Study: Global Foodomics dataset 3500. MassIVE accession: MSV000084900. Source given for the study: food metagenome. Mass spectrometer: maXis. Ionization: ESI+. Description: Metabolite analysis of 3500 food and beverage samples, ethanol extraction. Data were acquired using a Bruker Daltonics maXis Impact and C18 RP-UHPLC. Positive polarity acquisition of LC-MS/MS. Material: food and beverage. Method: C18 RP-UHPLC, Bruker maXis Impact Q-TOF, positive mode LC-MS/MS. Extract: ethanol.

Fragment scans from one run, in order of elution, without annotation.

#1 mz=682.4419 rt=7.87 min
616.4083/100
352.1587/79
278.1198/49
617.4136/47
180.1416/44
184.0765/34
339.2966/23
296.1320/20
507.4121/19
334.1467/16
353.1612/14
198.1532/10
508.4122/10
518.4316/10

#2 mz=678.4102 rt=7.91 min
493.3977/100
494.4002/31
184.0759/17
351.2576/12
109.1027/11
173.1192/8
155.1091/6
309.2827/6
265.2565/6
616.4062/5
676.4115/5
495.4015/4
133.0880/4

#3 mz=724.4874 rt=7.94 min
184.0764/100
309.2863/21
721.4439/20
720.9368/17
721.9512/13
690.4801/11
722.4930/9
563.3715/7
185.0784/7
722.4559/5
133.0877/5
307.2716/5
691.4808/5
151.0550/4

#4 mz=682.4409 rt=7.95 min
616.4100/100
352.1581/80
180.1412/48
617.4122/47
278.1201/41
507.4149/37
339.2957/28
334.1470/19
296.1307/17
198.1529/16
353.1607/14
508.4186/13
493.3936/13
679.4095/13

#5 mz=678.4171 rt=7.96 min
493.3991/100
309.2862/38
184.0780/35
494.4011/35
616.4062/33
180.1428/19
352.1606/15
676.4070/14
89.0627/12
525.2993/11
155.1100/10
265.2576/10
339.2963/10
310.2884/9

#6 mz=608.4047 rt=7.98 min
467.3835/100
468.3863/32
109.1035/14
155.1105/7
173.1205/7
239.2446/7
198.1538/6
229.1468/6
469.3870/6
313.2801/4
606.3720/4

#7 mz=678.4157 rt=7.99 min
493.3984/100
494.4035/32
309.2844/26
184.0772/12
133.0884/11
109.1032/9
107.0287/9
155.1109/9
339.2949/7
151.0540/7
265.2576/7
89.0610/7
525.2968/6
195.0793/6

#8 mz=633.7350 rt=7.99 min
493.3994/100
309.2853/67
494.4026/38
489.3682/32
133.0894/29
587.3444/23
490.3638/17
155.1096/16
481.2715/16
613.3599/15
525.2922/14
569.3264/13
109.1045/13
437.2517/12

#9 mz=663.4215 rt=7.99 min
309.2850/100
184.0774/56
310.2892/24
622.0436/24
133.0877/23
89.0613/20
525.2957/20
481.2682/18
569.3231/17
177.1151/16
393.2186/10
437.2464/10
351.2573/10
613.3543/8

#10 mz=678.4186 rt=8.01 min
493.3992/100
309.2865/72
494.4022/39
310.2896/26
184.0776/22
133.0886/20
525.2962/16
569.3266/12
109.1033/12
613.3525/11
177.1159/11
339.2959/11
89.0623/9
481.2683/9

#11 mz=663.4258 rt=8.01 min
309.2848/100
184.0774/26
133.0878/18
310.2882/18
525.2980/16
481.2728/16
569.3253/15
622.0436/15
437.2482/14
393.2173/10
177.1163/8
613.3517/7
121.1048/6
349.1956/6

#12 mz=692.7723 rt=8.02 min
309.2852/100
184.0775/46
133.0894/23
569.3268/18
613.3497/13
310.2881/13
525.2952/13
481.2740/10
89.0626/10
657.3782/9
437.2403/9
177.1151/7
349.1887/6
265.2557/5
